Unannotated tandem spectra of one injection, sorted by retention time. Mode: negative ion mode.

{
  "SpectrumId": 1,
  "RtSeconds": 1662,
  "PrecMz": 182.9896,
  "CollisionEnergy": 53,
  "peak_list": {"68.9959": 9999, "112.9872": 2573}
}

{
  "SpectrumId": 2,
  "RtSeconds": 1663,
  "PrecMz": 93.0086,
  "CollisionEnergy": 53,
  "peak_list": {"55.0358": 2802, "65.0145": 5751, "93.0103": 9999}
}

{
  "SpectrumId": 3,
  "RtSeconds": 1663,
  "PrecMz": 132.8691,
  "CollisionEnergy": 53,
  "peak_list": {"60.0472": 801, "68.9959": 8896, "71.0141": 2744, "85.9895": 876, "91.9927": 1113, "112.9874": 1853, "115.0052": 3386, "126.1210": 1100, "132.8693": 9999}
}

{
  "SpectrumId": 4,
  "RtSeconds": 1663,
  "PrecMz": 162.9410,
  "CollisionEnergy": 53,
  "peak_list": {"56.1691": 369, "57.3920": 443, "61.9883": 9999, "91.9923": 759}
}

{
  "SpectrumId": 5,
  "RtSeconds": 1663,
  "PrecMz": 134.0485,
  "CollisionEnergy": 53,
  "peak_list": {"50.0107": 1409, "75.7139": 1566, "107.0378": 4914, "134.0489": 9999}
}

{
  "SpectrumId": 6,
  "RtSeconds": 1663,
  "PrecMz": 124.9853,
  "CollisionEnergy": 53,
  "peak_list": {"52.6839": 722, "53.8095": 576, "61.9883": 9999, "70.9459": 576, "77.3395": 561, "78.8416": 613, "78.8471": 591, "85.7441": 633, "88.4788": 657, "91.9889": 645}
}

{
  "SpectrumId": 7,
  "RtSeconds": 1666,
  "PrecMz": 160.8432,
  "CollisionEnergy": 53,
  "peak_list": {"53.2990": 142, "63.2662": 149, "91.9884": 195, "106.8719": 184, "130.2863": 174, "139.7836": 172, "160.8435": 9999}
}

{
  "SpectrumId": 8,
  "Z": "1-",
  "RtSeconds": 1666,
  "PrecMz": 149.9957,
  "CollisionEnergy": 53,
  "peak_list": {"59.5474": 3081, "85.4938": 3315, "91.9925": 3664, "101.2626": 3320, "103.7595": 3361, "106.0061": 6445, "120.3443": 3330, "133.3267": 3559, "140.7961": 4274, "149.9961": 9999}
}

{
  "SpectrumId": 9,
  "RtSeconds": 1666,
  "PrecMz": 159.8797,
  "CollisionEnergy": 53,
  "peak_list": {"61.9884": 8686, "91.9915": 2477, "125.9423": 1352, "141.8696": 9999, "159.8798": 7367}
}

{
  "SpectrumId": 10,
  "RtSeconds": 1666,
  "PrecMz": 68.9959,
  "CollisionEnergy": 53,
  "peak_list": {"57.8249": 8691, "65.2931": 9999}
}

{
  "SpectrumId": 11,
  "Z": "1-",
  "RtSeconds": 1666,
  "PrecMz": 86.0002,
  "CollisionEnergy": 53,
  "peak_list": {"50.8440": 707, "51.1510": 779, "58.6895": 765, "77.6166": 845, "86.0000": 9999}
}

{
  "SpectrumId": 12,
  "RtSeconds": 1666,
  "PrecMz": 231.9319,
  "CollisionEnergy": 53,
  "peak_list": {"57.0254": 255, "61.9883": 9999, "91.9913": 673, "99.9268": 1008, "146.9680": 385, "202.8177": 328}
}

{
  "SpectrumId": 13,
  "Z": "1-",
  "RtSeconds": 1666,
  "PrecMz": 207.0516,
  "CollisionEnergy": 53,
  "peak_list": {"54.1065": 989, "61.9883": 9999, "68.6611": 1193, "80.4973": 1073, "88.4639": 1155, "91.8199": 1218, "91.9903": 3410, "149.6074": 1312}
}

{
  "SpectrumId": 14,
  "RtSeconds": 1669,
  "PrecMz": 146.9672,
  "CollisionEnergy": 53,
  "peak_list": {"61.9884": 9999}
}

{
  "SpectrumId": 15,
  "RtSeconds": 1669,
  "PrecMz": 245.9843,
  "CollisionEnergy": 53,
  "peak_list": {"61.9883": 9999, "68.9959": 188}
}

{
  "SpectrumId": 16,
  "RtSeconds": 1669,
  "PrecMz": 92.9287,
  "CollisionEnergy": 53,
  "peak_list": {"52.9997": 2771, "65.0145": 9999, "65.9985": 3725, "92.9288": 5371}
}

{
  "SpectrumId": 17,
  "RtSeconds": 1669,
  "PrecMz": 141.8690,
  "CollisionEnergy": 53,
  "peak_list": {"54.4649": 6445, "57.2048": 7133, "57.6786": 6972, "63.2229": 6235, "102.0453": 7353, "131.0828": 8549, "141.8692": 9999}
}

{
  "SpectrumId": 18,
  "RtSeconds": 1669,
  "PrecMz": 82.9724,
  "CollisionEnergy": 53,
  "peak_list": {"62.0791": 9999}
}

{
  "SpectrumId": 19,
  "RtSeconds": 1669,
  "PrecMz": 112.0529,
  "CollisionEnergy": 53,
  "peak_list": {"52.3797": 1739, "53.7893": 1863, "57.2217": 1833, "112.0529": 9999}
}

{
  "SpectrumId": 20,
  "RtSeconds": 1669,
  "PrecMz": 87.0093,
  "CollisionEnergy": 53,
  "peak_list": {"51.1929": 9999, "58.4840": 8310, "63.1960": 9272, "71.7886": 9579, "74.6166": 9023, "75.8504": 8539}
}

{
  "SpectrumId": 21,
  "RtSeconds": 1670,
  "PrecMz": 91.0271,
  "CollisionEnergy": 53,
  "peak_list": {"51.9906": 9999, "55.0323": 7553, "55.9870": 9164, "79.9529": 9301, "83.8741": 7475, "84.9387": 8110, "87.9077": 8725}
}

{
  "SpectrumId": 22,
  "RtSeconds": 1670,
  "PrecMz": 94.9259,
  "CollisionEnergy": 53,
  "peak_list": {"51.3491": 4631, "57.3744": 4995, "91.9889": 6176, "91.9933": 8066, "94.9263": 9999}
}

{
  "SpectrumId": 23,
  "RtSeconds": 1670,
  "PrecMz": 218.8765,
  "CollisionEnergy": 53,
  "peak_list": {"61.9883": 9999, "68.9959": 2267, "91.9917": 1803, "108.9540": 895, "154.9490": 2702}
}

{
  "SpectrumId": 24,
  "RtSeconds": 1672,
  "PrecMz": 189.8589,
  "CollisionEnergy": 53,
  "peak_list": {"61.9883": 9999, "143.8665": 6005, "161.8770": 3830, "189.8591": 705}
}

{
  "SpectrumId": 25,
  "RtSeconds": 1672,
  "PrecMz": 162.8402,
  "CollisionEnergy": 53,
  "peak_list": {"61.9884": 3147, "91.9905": 195, "160.0156": 211, "162.8404": 9999}
}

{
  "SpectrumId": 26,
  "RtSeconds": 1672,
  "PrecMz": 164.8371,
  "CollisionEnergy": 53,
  "peak_list": {"61.9882": 1330, "64.9788": 565, "91.9931": 645, "164.8376": 9999}
}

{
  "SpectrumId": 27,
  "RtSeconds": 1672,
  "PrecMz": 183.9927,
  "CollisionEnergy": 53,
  "peak_list": {"50.0463": 279, "57.9757": 841, "68.9958": 9999, "69.9993": 4213, "81.9782": 290, "91.9891": 592, "91.9941": 316, "112.9872": 817, "113.9902": 2372}
}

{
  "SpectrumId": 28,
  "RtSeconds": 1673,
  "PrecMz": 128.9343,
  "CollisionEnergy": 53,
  "peak_list": {"59.1942": 1822, "66.3121": 1490, "84.9439": 9999, "91.9901": 1977, "99.8860": 1854}
}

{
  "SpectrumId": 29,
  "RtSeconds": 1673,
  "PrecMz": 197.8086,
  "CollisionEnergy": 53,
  "peak_list": {"61.9883": 9999, "72.0925": 966, "91.9924": 2087, "96.0921": 1209, "162.8407": 3049, "181.2016": 1211}
}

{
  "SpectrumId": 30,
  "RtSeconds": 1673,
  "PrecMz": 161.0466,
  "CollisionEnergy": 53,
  "peak_list": {"73.0298": 8636, "91.9912": 9999, "132.0006": 7799, "153.1839": 8176}
}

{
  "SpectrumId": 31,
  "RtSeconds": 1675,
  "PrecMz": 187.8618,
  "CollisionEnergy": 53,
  "peak_list": {"61.9883": 9999, "141.8695": 6284, "159.8800": 4318, "187.8621": 594}
}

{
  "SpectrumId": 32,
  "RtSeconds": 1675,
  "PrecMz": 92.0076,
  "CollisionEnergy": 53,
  "peak_list": {"50.4596": 9452, "51.9708": 8623, "65.8469": 9999, "76.8625": 9935, "86.7292": 9870}
}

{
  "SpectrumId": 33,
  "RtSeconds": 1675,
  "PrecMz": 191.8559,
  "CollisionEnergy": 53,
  "peak_list": {"61.9884": 9999, "145.8635": 5341, "163.8743": 3589, "189.2032": 428}
}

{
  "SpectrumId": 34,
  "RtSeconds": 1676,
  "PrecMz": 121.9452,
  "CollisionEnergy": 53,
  "peak_list": {"61.9883": 9999, "71.9831": 263, "89.1216": 251, "91.9902": 317, "94.0310": 273}
}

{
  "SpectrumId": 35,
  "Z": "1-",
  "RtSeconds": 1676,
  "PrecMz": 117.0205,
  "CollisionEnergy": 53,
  "peak_list": {"73.0298": 9999, "90.0103": 1833, "99.9270": 9389, "117.0209": 2524}
}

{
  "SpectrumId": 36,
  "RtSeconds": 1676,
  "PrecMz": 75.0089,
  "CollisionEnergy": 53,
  "peak_list": {"72.6610": 1523, "75.0091": 9999}
}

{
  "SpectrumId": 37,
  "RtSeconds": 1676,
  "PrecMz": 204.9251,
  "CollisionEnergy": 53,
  "peak_list": {"61.9884": 9999, "91.9893": 456, "113.0627": 423, "136.0551": 474, "145.9056": 449}
}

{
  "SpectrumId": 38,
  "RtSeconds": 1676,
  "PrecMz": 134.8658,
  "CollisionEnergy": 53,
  "peak_list": {"65.0146": 2204, "66.0099": 1362, "89.0254": 1037, "92.0262": 3986, "134.8669": 9999}
}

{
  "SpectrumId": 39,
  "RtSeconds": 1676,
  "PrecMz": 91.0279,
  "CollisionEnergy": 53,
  "peak_list": {"60.5110": 9999}
}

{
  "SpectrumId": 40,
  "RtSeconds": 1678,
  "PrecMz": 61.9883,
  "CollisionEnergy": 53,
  "peak_list": {"61.9884": 9999}
}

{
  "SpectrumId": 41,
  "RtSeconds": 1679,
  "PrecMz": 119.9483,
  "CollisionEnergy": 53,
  "peak_list": {"61.9883": 9999, "91.9895": 125}
}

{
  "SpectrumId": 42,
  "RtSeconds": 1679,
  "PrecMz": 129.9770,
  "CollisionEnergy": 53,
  "peak_list": {"59.5558": 340, "59.5592": 264, "61.9883": 9999, "74.7230": 267, "82.6738": 289, "91.9896": 417, "115.2360": 283}
}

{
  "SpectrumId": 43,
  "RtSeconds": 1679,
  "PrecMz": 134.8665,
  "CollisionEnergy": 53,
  "peak_list": {"65.0148": 2143, "66.0100": 1366, "89.0252": 781, "91.9912": 1669, "92.0264": 5893, "134.8667": 9999}
}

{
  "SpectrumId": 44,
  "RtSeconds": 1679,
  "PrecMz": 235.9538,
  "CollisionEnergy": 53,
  "peak_list": {"52.0313": 470, "61.9883": 9999, "83.9951": 502, "114.0118": 614, "167.2174": 527}
}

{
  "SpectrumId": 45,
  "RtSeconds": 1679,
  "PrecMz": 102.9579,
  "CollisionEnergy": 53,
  "peak_list": {"51.7351": 4387, "55.7671": 3942, "57.1603": 3686, "59.0138": 6669, "61.9883": 9999, "67.7887": 4072, "91.9900": 8114, "92.5632": 4553}
}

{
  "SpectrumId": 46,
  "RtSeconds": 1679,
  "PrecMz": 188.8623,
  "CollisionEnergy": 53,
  "peak_list": {"58.3889": 987, "61.9883": 9999, "72.5598": 895, "90.7542": 986, "142.8694": 2812, "150.2765": 1107, "160.8804": 1385}
}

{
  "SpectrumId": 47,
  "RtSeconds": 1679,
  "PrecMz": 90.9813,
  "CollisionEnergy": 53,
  "peak_list": {"55.4989": 9760, "63.2819": 9999, "70.2791": 9169}
}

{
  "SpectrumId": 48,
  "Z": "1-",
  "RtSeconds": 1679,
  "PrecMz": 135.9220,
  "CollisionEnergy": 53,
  "peak_list": {"50.0633": 1034, "52.9208": 933, "61.9883": 9999, "74.9084": 1157, "91.9910": 1578}
}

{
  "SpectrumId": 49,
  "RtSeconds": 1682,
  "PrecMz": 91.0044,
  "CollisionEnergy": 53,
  "peak_list": {"50.5877": 9721, "55.2511": 9135, "57.7069": 9804, "60.5995": 9999}
}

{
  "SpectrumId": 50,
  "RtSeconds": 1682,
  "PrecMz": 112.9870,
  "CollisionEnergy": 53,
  "peak_list": {"68.9959": 9999, "112.9871": 445}
}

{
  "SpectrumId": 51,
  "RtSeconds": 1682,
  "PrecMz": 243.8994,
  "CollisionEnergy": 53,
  "peak_list": {"61.9883": 9999, "89.9266": 514, "91.9914": 398, "197.8299": 244, "243.9002": 367}
}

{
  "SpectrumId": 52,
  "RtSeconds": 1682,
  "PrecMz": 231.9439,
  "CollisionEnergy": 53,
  "peak_list": {"61.9883": 9999, "91.9910": 460, "99.9268": 1522, "132.1388": 227, "146.9672": 458, "153.1761": 238, "153.1894": 225}
}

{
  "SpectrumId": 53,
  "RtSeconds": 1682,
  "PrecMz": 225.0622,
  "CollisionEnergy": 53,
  "peak_list": {"61.9884": 9999, "87.9260": 3134, "91.9927": 5209, "104.9291": 4492, "123.9479": 3359}
}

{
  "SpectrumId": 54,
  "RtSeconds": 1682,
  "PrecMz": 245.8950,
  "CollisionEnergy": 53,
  "peak_list": {"61.9884": 9999, "71.9517": 112, "80.0389": 105, "180.1268": 118}
}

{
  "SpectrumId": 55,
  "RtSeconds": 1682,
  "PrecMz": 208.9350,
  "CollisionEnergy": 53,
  "peak_list": {"51.2714": 6259, "52.6416": 6557, "65.8587": 7782, "75.9080": 7616, "91.9936": 9999, "92.4276": 7856, "95.2768": 7485, "117.5587": 7934, "183.0137": 8617}
}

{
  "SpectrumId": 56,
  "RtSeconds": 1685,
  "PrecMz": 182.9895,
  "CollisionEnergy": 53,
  "peak_list": {"68.9959": 9999, "112.9871": 2622}
}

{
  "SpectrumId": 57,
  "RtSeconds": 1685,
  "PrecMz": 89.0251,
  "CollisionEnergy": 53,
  "peak_list": {"50.4152": 302, "78.5379": 373, "89.0251": 9999}
}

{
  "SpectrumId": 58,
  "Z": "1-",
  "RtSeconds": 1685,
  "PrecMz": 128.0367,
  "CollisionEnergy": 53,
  "peak_list": {"59.9241": 869, "62.1958": 944, "67.4867": 951, "86.7166": 1106, "91.6374": 1216, "93.3625": 1278, "111.8124": 1088, "120.3037": 988, "128.0368": 9999}
}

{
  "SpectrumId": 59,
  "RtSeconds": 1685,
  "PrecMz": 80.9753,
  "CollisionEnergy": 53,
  "peak_list": {"56.2153": 7870, "63.5833": 7558, "67.4053": 7724, "68.2788": 8900, "78.8181": 9999, "79.3460": 9789}
}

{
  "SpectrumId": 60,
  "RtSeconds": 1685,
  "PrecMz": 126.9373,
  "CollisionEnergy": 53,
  "peak_list": {"82.9466": 9999, "91.9933": 1067, "119.0021": 1060, "119.0115": 984}
}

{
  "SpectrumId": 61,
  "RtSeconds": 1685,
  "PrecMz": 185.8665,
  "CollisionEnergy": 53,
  "peak_list": {"53.0215": 868, "57.9757": 1286, "61.9883": 9999, "90.0220": 1206, "91.9888": 1027, "139.8743": 8197, "139.9047": 1058, "157.8850": 5019}
}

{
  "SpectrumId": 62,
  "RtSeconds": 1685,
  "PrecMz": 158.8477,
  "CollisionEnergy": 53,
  "peak_list": {"68.9955": 4360, "87.9184": 4050, "151.8567": 5009, "158.8483": 9999}
}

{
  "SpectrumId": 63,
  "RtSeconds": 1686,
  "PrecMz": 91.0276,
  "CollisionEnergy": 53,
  "peak_list": {"51.1931": 8529, "65.8388": 8241, "72.4274": 9999}
}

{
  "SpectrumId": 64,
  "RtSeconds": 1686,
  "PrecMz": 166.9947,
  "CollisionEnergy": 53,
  "peak_list": {"54.6100": 1765, "64.3769": 2027, "68.9958": 9999, "75.6339": 1604, "78.3460": 1535, "78.5619": 2130, "108.4182": 1961, "119.5851": 2076}
}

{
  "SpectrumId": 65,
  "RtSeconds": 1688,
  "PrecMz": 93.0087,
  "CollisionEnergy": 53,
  "peak_list": {"65.0146": 6611, "65.9986": 2563, "93.0102": 9999}
}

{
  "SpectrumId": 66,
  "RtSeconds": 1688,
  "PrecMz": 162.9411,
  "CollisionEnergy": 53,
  "peak_list": {"61.9884": 9999, "65.9662": 343, "82.0896": 407, "108.8878": 400, "148.1068": 462}
}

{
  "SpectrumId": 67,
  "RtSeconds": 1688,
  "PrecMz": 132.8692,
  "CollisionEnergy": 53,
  "peak_list": {"68.9958": 9999, "71.0140": 2512, "112.9869": 1727, "115.0053": 4438, "132.8694": 9892}
}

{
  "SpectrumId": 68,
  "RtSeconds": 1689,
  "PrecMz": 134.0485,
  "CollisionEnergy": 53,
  "peak_list": {"57.9442": 1216, "63.0328": 1628, "84.8999": 1544, "91.9912": 3767, "92.0264": 2529, "107.0376": 4960, "134.0486": 9999}
}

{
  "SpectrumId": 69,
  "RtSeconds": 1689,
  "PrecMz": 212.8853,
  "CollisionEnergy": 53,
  "peak_list": {"61.9883": 5620, "102.9703": 2351, "120.9005": 9999, "196.2156": 2160}
}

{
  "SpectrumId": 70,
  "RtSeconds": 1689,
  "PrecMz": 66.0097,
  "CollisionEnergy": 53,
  "peak_list": {"53.5632": 175, "55.1604": 179, "66.0098": 9999}
}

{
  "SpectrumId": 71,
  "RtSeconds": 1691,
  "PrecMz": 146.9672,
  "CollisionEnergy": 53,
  "peak_list": {"61.9883": 9999}
}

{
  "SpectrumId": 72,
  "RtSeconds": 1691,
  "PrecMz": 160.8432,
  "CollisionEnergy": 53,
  "peak_list": {"87.0100": 174, "91.9920": 251, "129.8572": 161, "160.8434": 9999}
}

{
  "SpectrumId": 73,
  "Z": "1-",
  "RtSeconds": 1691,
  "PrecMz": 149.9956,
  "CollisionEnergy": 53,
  "peak_list": {"58.0583": 2512, "91.9906": 5922, "106.0060": 3552, "149.9957": 9999}
}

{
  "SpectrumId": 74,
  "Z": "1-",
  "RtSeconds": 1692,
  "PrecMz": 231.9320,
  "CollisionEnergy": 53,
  "peak_list": {"59.0679": 220, "61.9884": 9999, "99.9269": 1428, "126.9235": 293, "176.8468": 289}
}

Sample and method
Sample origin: Mus musculus
Instrument: Thermo Q Exactive Orbitrap
Sample: time: 4 h after injection; material: duodenum intestinal content; treatment: vehicle (saline); chromatography: HILIC; Merck SeQuant ZIC-HILIC (150 x 2.1 mm, 5 µm); sample source: Intestinal content; treatment group: Vehicle
Project: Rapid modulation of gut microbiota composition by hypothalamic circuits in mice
